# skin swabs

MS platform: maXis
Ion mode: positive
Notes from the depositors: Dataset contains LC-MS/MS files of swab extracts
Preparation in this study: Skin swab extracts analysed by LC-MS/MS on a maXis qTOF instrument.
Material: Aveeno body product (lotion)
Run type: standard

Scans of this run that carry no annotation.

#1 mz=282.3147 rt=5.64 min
m/z:
132.9397 197.1601 203.1810 282.3169
INTENSITY:
9 11 9 100

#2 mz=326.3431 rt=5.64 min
m/z:
244.9730 280.8184 283.2607 287.0339 326.3445
INTENSITY:
4 9 15 15 100

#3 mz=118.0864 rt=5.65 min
m/z:
118.0875
INTENSITY:
100

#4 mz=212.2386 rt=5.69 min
m/z:
149.9350 212.2361
INTENSITY:
10 100

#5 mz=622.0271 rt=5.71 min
m/z:
170.9661 331.9376 369.9718 415.9649 433.0501 475.9921 558.0053 584.1005 620.2808 622.0338
INTENSITY:
7 10 8 7 9 8 9 11 8 100

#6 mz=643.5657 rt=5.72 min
m/z:
118.9920 304.2990 305.3069 352.1240 547.1650 597.4591 604.2760 604.8976 626.5521 641.2375
INTENSITY:
20 100 56 18 14 15 14 16 19 14

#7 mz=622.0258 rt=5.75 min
m/z:
243.8471 313.8663 331.9547 349.7584 393.9593 397.0080 540.0073 540.0642 603.4025 622.0304
INTENSITY:
9 8 6 6 8 6 14 6 6 100

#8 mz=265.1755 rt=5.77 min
m/z:
141.1655 225.2184 230.9712 235.1140 249.0385 265.1776
INTENSITY:
16 12 4 9 14 100

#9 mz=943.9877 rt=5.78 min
m/z:
186.0976 228.1228 322.0564 396.9764 441.2349 560.0214 678.3866 777.1425 816.5692 943.9871
INTENSITY:
22 22 24 21 23 22 32 20 24 100

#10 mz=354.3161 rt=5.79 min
m/z:
113.0766 144.9905 211.0299 223.1897 239.2384 262.0050 295.1964 315.2961 320.0246 331.3013
INTENSITY:
39 17 26 28 25 21 20 16 22 100

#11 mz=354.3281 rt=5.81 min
m/z:
169.0294 228.1277 242.0069 252.2888 292.2937 313.2935 320.0218 330.8845 331.3053 332.0327
INTENSITY:
72 57 59 71 50 65 65 81 100 80

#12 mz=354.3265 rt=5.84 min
m/z:
101.0454 149.1004 228.1031 263.1735 298.2082 315.2889 331.2964 349.3094 352.3211 354.3221
INTENSITY:
44 8 33 16 25 21 31 21 20 100

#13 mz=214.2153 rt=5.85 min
m/z:
116.1037 131.9688 173.9116 191.9849
INTENSITY:
100 33 84 53

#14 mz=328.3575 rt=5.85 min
m/z:
133.9279 141.0860 144.1094 201.1868 221.1362 279.8502 304.1736 305.9670 326.3479 328.3550
INTENSITY:
23 17 19 19 18 13 15 28 82 100

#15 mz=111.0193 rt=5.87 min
m/z:
99.5166 101.3223 109.5167
INTENSITY:
100 21 35

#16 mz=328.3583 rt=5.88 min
m/z:
138.0499 192.8209 237.8743 239.2364 245.8931 263.9437 266.8717 287.9535 326.3484 328.3554
INTENSITY:
13 4 10 13 10 12 12 7 13 100

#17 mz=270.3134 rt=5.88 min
m/z:
85.1008 173.0186 179.1380 229.2176 242.1906 249.1498 254.2207 255.2371 264.9610 270.3140
INTENSITY:
9 7 8 7 5 5 6 12 10 100

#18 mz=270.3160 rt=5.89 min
m/z:
151.0015 188.9187 191.0871 202.0194 222.8533 226.2156 250.9461 270.3130
INTENSITY:
5 7 2 9 16 9 8 100

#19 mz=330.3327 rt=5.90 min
m/z:
222.8925 246.1686 246.8611 290.0399 290.9933 291.1892 312.3231 328.3100 328.3588 330.3323
INTENSITY:
7 10 4 6 5 5 6 5 15 100

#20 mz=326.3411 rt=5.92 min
m/z:
82.9408 84.0873 202.8107 241.0043 243.9059 267.2718 272.0860 275.0618 302.8907 326.3410
INTENSITY:
12 11 8 10 6 11 12 9 6 100

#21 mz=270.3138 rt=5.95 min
m/z:
168.9533 229.2088 230.8860 258.8995 270.3139
INTENSITY:
7 8 6 6 100

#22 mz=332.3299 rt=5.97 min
m/z:
91.0525 134.0962 136.1117 157.1646 167.0917 203.0532 299.0970 306.0999 309.2062 332.3250
INTENSITY:
10 20 25 12 9 7 7 6 11 100

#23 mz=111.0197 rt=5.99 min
m/z:
87.0027 88.0072 99.0139 100.0119
INTENSITY:
96 75 100 96

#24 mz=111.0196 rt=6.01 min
m/z:
90.0074 97.0067 100.0076 101.0110 111.0208
INTENSITY:
27 65 15 56 100

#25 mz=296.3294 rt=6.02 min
m/z:
185.1503 206.9985 230.0605 235.1252 260.0579 266.9956 272.9719 296.3314
INTENSITY:
8 11 13 7 16 8 10 100

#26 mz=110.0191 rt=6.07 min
m/z:
87.0027 90.0080 97.0113 98.0149 110.0195
INTENSITY:
70 50 70 100 90

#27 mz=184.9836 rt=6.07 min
m/z:
109.9692 114.9583 126.9683 127.9766 141.9570 142.9355 142.9857 161.9703 162.9740 179.9790
INTENSITY:
20 19 28 26 21 26 30 100 27 35

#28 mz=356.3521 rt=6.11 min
m/z:
113.0791 187.0018 224.1993 313.3002 322.9091 330.8647 332.3092 338.2688 354.3285 356.3515
INTENSITY:
9 8 7 7 11 7 9 7 11 100

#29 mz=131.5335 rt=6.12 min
m/z:
90.9059 97.9029 100.0154 113.9635 115.9506 116.9700 117.9598 121.9697
INTENSITY:
59 21 41 100 32 42 49 66

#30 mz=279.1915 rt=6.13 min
m/z:
139.1071 218.9597 234.1311 242.2560 279.1942
INTENSITY:
6 7 15 7 100

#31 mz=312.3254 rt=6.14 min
m/z:
127.1381 141.1723 177.0119 184.0103 215.1891 233.1895 251.1958 267.2130 272.8623 310.3461
INTENSITY:
100 63 73 66 54 52 58 66 49 94

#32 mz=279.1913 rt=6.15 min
m/z:
168.0347 174.8960 176.8779 201.0439 220.1404 236.9626 266.9413 276.8099 277.2788 279.1938
INTENSITY:
28 27 27 15 27 21 28 10 28 100

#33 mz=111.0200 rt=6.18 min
m/z:
98.5108 98.9955 99.5118 108.5221 109.5196
INTENSITY:
36 8 100 7 14

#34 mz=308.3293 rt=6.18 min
m/z:
80.9458 95.0884 174.9503 248.9351 268.0199 285.8328 289.2014 292.1452 308.3311
INTENSITY:
1 2 1 1 1 1 2 1 100

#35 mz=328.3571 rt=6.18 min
m/z:
109.1059 240.0300 249.2599 258.8802 267.2670 287.1964 300.8639 304.9188 326.3408 328.3557
INTENSITY:
3 2 2 2 11 3 3 3 20 100

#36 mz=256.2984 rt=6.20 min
m/z:
98.0768 113.1150 115.0756 173.1295 217.1372 233.9047 237.2231 249.9544 251.9049 256.2995
INTENSITY:
12 13 18 10 8 14 10 6 10 100

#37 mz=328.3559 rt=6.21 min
m/z:
227.1242 239.1097 267.2685 268.2721 269.1728 269.2090 286.9160 310.3114 326.3387 328.3572
INTENSITY:
13 5 20 19 5 7 6 14 24 100

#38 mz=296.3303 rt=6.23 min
m/z:
123.0558 194.2163 239.2363 249.8860 260.0625 263.2370 284.3561 296.3289
INTENSITY:
6 4 6 7 4 1 3 100

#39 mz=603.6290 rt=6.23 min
m/z:
83.0797 125.1359 254.1441 284.3312 285.3370 286.3269 546.6198 553.9193 601.3942 603.6237
INTENSITY:
5 5 5 100 23 5 5 5 5 17

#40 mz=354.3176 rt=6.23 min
m/z:
107.9690 131.0875 145.1046 282.0202 295.2836 313.2911 331.2600 331.2987 331.8980 354.3179
INTENSITY:
14 28 17 14 15 42 14 77 32 100

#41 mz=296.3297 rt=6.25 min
m/z:
111.1126 123.0792 149.1309 158.9035 188.1280 237.1738 244.8837 256.9218 277.2255 296.3286
INTENSITY:
15 6 13 14 12 18 13 10 20 100

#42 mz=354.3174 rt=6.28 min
m/z:
99.0664 99.1163 111.0676 125.0761 171.0799 182.1534 225.1998 283.8748 331.3033 354.3167
INTENSITY:
46 44 35 30 40 29 32 28 85 100

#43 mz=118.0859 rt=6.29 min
m/z:
118.0868 118.1149 118.3750
INTENSITY:
100 4 5

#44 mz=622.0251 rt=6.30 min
m/z:
133.0803 287.9462 306.9394 311.1669 387.9791 414.9780 415.9771 473.8740 479.8364 622.0284
INTENSITY:
11 15 11 12 13 9 11 10 12 100

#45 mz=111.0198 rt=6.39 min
m/z:
91.0082 93.0464 99.0147 100.0121 111.0206
INTENSITY:
88 41 100 23 98

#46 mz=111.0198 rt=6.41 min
m/z:
100.0130 111.0213
INTENSITY:
89 100

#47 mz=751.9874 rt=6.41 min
m/z:
87.0422 89.0620 133.0860 134.0879 175.0971 177.1131 221.1395 749.4956 750.0104 751.9867
INTENSITY:
12 13 72 17 19 28 21 23 23 100

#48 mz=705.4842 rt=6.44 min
m/z:
89.0610 117.0883 133.0867 177.1137 257.2454 333.1871 375.1989 377.2098 435.7663 705.4877
INTENSITY:
42 68 67 75 59 74 40 42 45 100

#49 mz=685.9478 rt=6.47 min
m/z:
89.0621 595.3272 606.8352 619.4086 661.3697 668.8550 683.4402 683.9728 684.3657 685.9402
INTENSITY:
18 21 19 19 20 24 34 29 23 100

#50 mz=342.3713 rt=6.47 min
m/z:
172.9632 198.0958 295.8680 297.3365 307.2535 310.9325 340.3583 340.3958 342.3717
INTENSITY:
4 2 3 3 2 3 9 15 100

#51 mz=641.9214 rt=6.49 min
m/z:
91.0704 133.0882 169.1925 177.1144 310.3483 578.3599 594.3338 616.3499 628.5648 641.9214
INTENSITY:
17 37 26 35 18 37 20 21 17 100

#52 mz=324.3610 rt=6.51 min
m/z:
97.0985 111.1139 163.0202 247.8798 261.8906 282.1530 290.8934 324.3626
INTENSITY:
1 1 1 1 1 1 1 100

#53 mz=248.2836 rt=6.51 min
m/z:
103.9929 184.2043 228.2509 243.2799 244.2821 248.2826
INTENSITY:
3 5 4 53 5 100

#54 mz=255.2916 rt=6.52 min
m/z:
110.0699 126.0591 155.1727 198.2216 212.2357 226.2508 228.0837 240.2694 255.2909
INTENSITY:
10 15 7 27 9 5 8 7 100

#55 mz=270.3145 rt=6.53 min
m/z:
229.1739 268.2657 270.3164
INTENSITY:
6 3 100

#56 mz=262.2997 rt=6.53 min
m/z:
184.2099 212.2366 220.8046 240.2734 262.3027
INTENSITY:
30 41 21 37 100

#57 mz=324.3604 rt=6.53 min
m/z:
184.2353 198.8441 263.2344 268.2310 283.8640 296.3367 306.2690 308.2919 310.8067 324.3625
INTENSITY:
4 5 4 5 3 3 4 3 4 100

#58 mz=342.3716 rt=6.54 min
m/z:
159.0172 159.1168 172.9539 173.9572 174.9519 193.0761 279.2317 300.1507 340.3870 342.3735
INTENSITY:
7 27 40 18 20 20 21 13 16 100

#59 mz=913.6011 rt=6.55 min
m/z:
170.2025 178.1152 312.3646 313.3717 501.9771 639.3539 816.9942 909.6509 910.6438 913.6048
INTENSITY:
2 2 2 3 1 1 2 4 1 100

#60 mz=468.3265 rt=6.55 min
m/z:
89.0637 125.1302 133.0866 155.0988 177.1128 210.1176 334.3971 389.7944 465.2827 465.7826
INTENSITY:
16 15 100 25 29 17 14 18 17 24

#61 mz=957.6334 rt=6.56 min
m/z:
117.0861 312.3614 487.3007 517.7801 523.6431 529.1568 529.6386 757.5516 953.6676 957.6367
INTENSITY:
4 5 6 5 4 4 5 4 9 100

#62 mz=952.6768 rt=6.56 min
m/z:
177.1174 268.0169 312.3647 462.7068 513.7548 546.0574 896.0492 916.4282 936.6315 952.6773
INTENSITY:
20 14 35 14 14 17 13 12 12 100

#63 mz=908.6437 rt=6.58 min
m/z:
177.1136 204.8830 312.3601 313.3668 646.7245 704.2098 823.8828 825.6091 863.6213 908.6450
INTENSITY:
20 23 98 27 17 38 19 16 20 100

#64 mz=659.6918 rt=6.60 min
m/z:
312.3622 313.3655 659.6906
INTENSITY:
100 21 11

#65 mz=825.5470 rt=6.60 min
m/z:
200.1102 249.0457 312.3638 536.0620 661.7710 737.8898 821.6183 823.6089 824.0444 825.5535
INTENSITY:
6 7 11 5 7 7 6 6 4 100

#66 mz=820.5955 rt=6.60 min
m/z:
278.9463 308.7630 312.3586 313.3763 431.0018 449.0281 564.8885 589.6921 740.5305 820.6073
INTENSITY:
19 18 25 24 12 14 14 16 16 100

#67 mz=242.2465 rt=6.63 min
m/z:
143.9645 190.8789 216.7924 217.9905 242.2450
INTENSITY:
7 22 7 17 100

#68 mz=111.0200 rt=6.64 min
m/z:
78.9973 83.9948 87.0036 91.0115 98.9582 99.0136 100.0146 106.0131 106.8479 111.0198
INTENSITY:
32 51 46 23 38 51 100 43 19 38

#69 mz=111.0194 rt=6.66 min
m/z:
78.9991 87.0019 100.0087 100.9550
INTENSITY:
82 72 90 100

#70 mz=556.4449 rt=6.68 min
m/z:
133.0842 316.8038 445.5234 477.8854 525.3027 538.9330 539.4114 553.6634 554.6045 556.4515
INTENSITY:
72 20 42 34 20 20 58 27 16 100

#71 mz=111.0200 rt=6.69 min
m/z:
98.0068 98.9607 100.0147 105.9925 109.0181
INTENSITY:
57 74 100 25 59

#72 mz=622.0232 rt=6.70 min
m/z:
133.0792 227.9460 232.1339 309.1967 312.3659 343.7135 352.2039 457.0051 540.0077 540.0388
INTENSITY:
27 34 37 28 100 26 33 32 37 33

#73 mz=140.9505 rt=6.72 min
m/z:
108.9688 126.9812 127.9771 140.9535
INTENSITY:
23 4 18 100

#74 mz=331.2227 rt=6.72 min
m/z:
91.0578 99.1074 216.1749 225.1141 240.2452 240.2722 255.8690 274.0068 283.8949 289.1682
INTENSITY:
50 38 46 47 44 100 41 50 45 49

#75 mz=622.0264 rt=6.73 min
m/z:
151.1448 221.1393 288.9378 312.3647 369.9612 439.3062 540.1320 569.7855 619.9876 622.0336
INTENSITY:
14 13 11 62 12 14 12 13 16 100

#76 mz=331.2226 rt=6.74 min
m/z:
99.0770 139.0047 206.9709 221.9952 225.1875 239.1189 277.1832 314.1315 329.1951 331.2252
INTENSITY:
21 26 18 17 22 21 18 18 32 100

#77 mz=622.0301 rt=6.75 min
m/z:
184.9966 256.0642 272.0527 283.1771 288.9354 292.9868 312.3631 450.0765 594.9504 622.0318
INTENSITY:
23 22 24 33 22 20 99 22 20 100

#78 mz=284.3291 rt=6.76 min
m/z:
99.0795 215.8866 230.9052 241.8747 258.7764 261.9019 265.2090 279.8981 279.9125 284.3315
INTENSITY:
17 10 12 9 8 9 8 8 9 100

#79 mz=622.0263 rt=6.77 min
m/z:
311.9482 312.3584 329.9565 414.9787 477.9818 521.7990 543.7651 546.5463 576.6818 622.0298
INTENSITY:
15 35 11 13 12 12 9 10 13 100

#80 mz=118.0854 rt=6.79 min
m/z:
85.9452 118.0871
INTENSITY:
12 100

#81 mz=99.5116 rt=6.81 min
m/z:
87.0021 88.0067 88.5043 90.5069 91.5072 92.3142 99.5107
INTENSITY:
27 23 26 77 25 16 100

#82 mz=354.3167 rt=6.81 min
m/z:
77.0029 77.0283 79.0337 117.0738 313.2852 328.7892 331.3066 332.2989 349.3112 354.3186
INTENSITY:
13 8 10 8 22 11 85 10 12 100

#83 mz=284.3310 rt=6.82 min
m/z:
112.1214 131.8555 215.9090 243.1991 243.8897 259.8942 261.8931 266.2562 280.9166 284.3310
INTENSITY:
9 8 7 49 10 8 17 8 8 100

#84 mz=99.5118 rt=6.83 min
m/z:
84.9950 87.0019 91.0083 96.0103 97.0084
INTENSITY:
81 51 75 54 100

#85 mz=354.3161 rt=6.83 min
m/z:
147.0808 157.1045 162.9037 212.8233 313.2591 331.2981 332.3058 333.3072 334.2989 349.3126
INTENSITY:
39 33 32 30 37 75 100 48 31 30

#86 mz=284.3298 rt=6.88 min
m/z:
179.1936 213.8702 218.8666 233.8998 238.8820 241.8820 243.1940 245.0008 259.9252 284.3279
INTENSITY:
7 7 9 6 5 5 24 7 7 100

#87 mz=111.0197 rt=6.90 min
m/z:
78.0006 79.0004 82.9970 87.0046 88.0033 96.0079 97.0086 100.0127 100.1205 111.0215
INTENSITY:
15 29 18 18 33 10 9 85 5 100

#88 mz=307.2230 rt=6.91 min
m/z:
140.9689 163.1478 200.8683 225.8816 254.8766 261.0743 262.8734 264.8313 305.3044 307.2242
INTENSITY:
10 12 12 6 7 16 15 5 21 100

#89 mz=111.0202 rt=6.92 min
m/z:
87.0061 88.0063 98.9618 99.0124 100.0113 101.0147 106.0126 107.8892 109.0181 111.0207
INTENSITY:
36 27 10 12 44 9 10 20 10 100

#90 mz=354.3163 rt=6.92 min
m/z:
77.0040 113.0771 153.1054 163.0979 245.2251 263.2367 264.9547 313.3009 331.3096 354.3205
INTENSITY:
9 10 9 11 16 15 9 11 54 100

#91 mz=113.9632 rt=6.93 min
m/z:
96.8933 113.9638
INTENSITY:
24 100

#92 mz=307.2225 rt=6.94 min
m/z:
91.0593 133.9368 151.1486 159.1182 178.9997 206.1088 214.8765 287.8269 302.8670 307.2240
INTENSITY:
14 12 12 11 15 11 9 7 10 100

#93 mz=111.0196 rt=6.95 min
m/z:
90.0132 98.9591 100.0138 109.0186
INTENSITY:
100 45 90 60

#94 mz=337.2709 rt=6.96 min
m/z:
80.0675 93.0679 98.1086 109.1027 133.9749 203.1817 230.0384 278.0824 296.8935 304.2154
INTENSITY:
50 48 49 100 45 50 63 45 53 50

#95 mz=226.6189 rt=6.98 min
m/z:
95.0854 116.9659 129.9289 139.9835 140.9939 143.9637 146.9765 164.9864 179.0039 184.8813
INTENSITY:
43 38 39 41 37 46 48 100 42 47

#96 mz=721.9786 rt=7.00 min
m/z:
144.0798 177.1149 188.1055 221.1405 289.1617 637.2406 719.4606 719.5362 720.0027 721.9756
INTENSITY:
27 30 20 68 21 20 18 23 20 100

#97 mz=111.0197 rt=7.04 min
m/z:
86.9397 87.0081 88.0029 89.0026 97.0085 98.0148 99.0132 100.0107 109.0181 111.0197
INTENSITY:
12 14 47 16 41 17 94 47 43 100

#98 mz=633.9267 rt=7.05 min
m/z:
89.0607 122.0686 133.0846 177.1153 361.7198 613.3430 625.4330 625.9198 626.4443 633.9299
INTENSITY:
16 24 17 27 11 12 11 27 14 100

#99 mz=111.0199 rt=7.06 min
m/z:
87.0042 88.0031 88.9999 91.0057 97.0157 98.9612 99.0132 100.0128 109.0184 111.0205
INTENSITY:
40 39 14 19 22 13 45 90 44 100

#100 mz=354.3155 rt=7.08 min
m/z:
99.0655 103.0555 270.2955 270.3168 271.3223 313.2838 331.3017 332.3114 352.3949 352.4239
INTENSITY:
23 13 15 15 27 26 63 37 100 21
